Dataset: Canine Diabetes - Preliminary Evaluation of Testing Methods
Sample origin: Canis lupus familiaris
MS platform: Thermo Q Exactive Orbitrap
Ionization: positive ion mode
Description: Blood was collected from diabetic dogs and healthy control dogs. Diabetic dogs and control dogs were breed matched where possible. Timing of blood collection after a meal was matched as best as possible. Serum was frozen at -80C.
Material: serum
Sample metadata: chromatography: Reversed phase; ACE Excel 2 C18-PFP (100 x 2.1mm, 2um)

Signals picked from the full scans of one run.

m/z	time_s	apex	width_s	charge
372.1006	940	1.3e5	4	-
331.1894	940	1.3e5	3	-
402.3569	940	9.9e4	5	1
223.0626	940	9.5e4	5	-
74.0600	941	5.1e5	86	-
103.0501	942	2.9e5	518	-
389.2672	943	1.2e5	10	-
70.9910	944	1.7e5	13	-
235.2050	944	1.1e5	5	-
93.5030	945	8.7e4	57	-
270.2782	946	1.8e5	4	-
112.0501	946	1.3e5	10	-
367.1876	947	1.9e5	4	-
369.1830	947	8.6e4	3	-
127.1115	948	5.3e5	4	-
422.2891	948	4.9e5	4	1
427.2442	948	3.7e5	4	1
405.2625	948	3.2e5	4	1
100.0110	948	1.4e5	116	-
149.0227	948	1.1e5	5	-
109.1013	948	1.1e5	4	-
174.0896	948	8.3e4	7	-
286.9053	949	9.4e4	91	-
89.0080	950	4.7e5	9	-
113.5180	950	3.9e5	258	-
91.0084	950	3.4e5	20	-
111.0505	950	3.1e5	31	-
101.5086	950	1.5e5	105	-
91.0055	950	1.4e5	20	-
121.0152	950	8.8e4	52	-
92.5031	951	3.0e5	37	-
81.5204	951	1.5e5	8	-
371.3572	951	1.4e5	45	-
400.3411	953	4.7e5	7	1
552.4014	953	1.1e5	8	1
258.9108	953	9.2e4	82	-
110.0234	954	2.6e5	110	-
87.0916	954	2.3e5	4	-
91.5020	954	1.8e5	113	-
114.5180	954	1.1e5	24	-
78.9987	954	1.0e5	49	-
352.1772	955	1.8e5	4	-
92.0063	956	1.1e5	22	-
92.5031	956	2.9e5	4	-
370.3538	957	9.2e5	51	-
141.5280	957	1.6e5	33	-
361.1661	958	5.6e5	5	1
445.3662	958	8.6e4	5	-
287.2363	958	8.4e4	3	-
485.3587	958	7.9e4	5	-
162.9065	959	7.9e4	92	-
89.5066	959	4.2e5	17	-
91.0083	959	3.5e5	3	-
70.9910	959	2.2e5	33	-
100.5100	960	8.8e5	258	-
151.0973	960	1.6e5	65	-
81.5204	960	1.5e5	3	-
112.0502	960	1.5e5	16	-
131.0815	960	1.0e5	13	-
315.2520	961	6.3e5	4	1
284.9100	961	2.3e5	91	1
256.9151	961	2.1e5	83	-
256.2990	961	1.1e5	9	-
332.2786	961	9.2e4	4	-
87.0553	962	2.0e5	5	-
337.2341	962	1.8e5	5	-
269.2254	962	2.7e5	4	-
426.3566	963	6.6e5	7	1
255.6446	963	2.4e5	4	2
235.1316	963	1.4e5	4	-
331.2831	963	1.2e5	5	-
256.6424	963	1.1e5	5	-
91.0083	964	3.9e5	9	-
110.9892	964	3.3e5	18	-
81.5203	964	1.7e5	5	-
389.2672	965	2.0e5	3	1
160.9825	965	1.4e5	113	-
429.2601	965	9.9e4	3	-
144.1130	966	9.2e4	110	-
331.2626	966	8.3e4	4	-
118.0279	967	2.8e5	206	-
127.1115	968	6.0e5	4	-
422.2895	968	1.6e5	4	-
427.2437	968	1.6e5	4	-
142.9910	968	1.2e5	72	-
92.0062	969	1.3e5	3	-
111.0545	969	1.5e5	21	-
93.5030	970	9.5e4	29	-
90.9766	972	1.9e5	40	-
281.2468	973	7.2e5	4	1
830.5655	973	6.3e5	5	1
832.5794	973	3.4e5	5	1
834.5971	973	3.2e5	20	1
263.2361	973	2.6e5	4	1
81.5204	973	1.7e5	6	-
341.1584	973	1.6e5	5	1
802.5345	973	1.3e5	5	1
836.6126	974	1.7e5	113	-
155.1288	974	8.6e4	6	-
453.2418	974	8.1e4	27	-
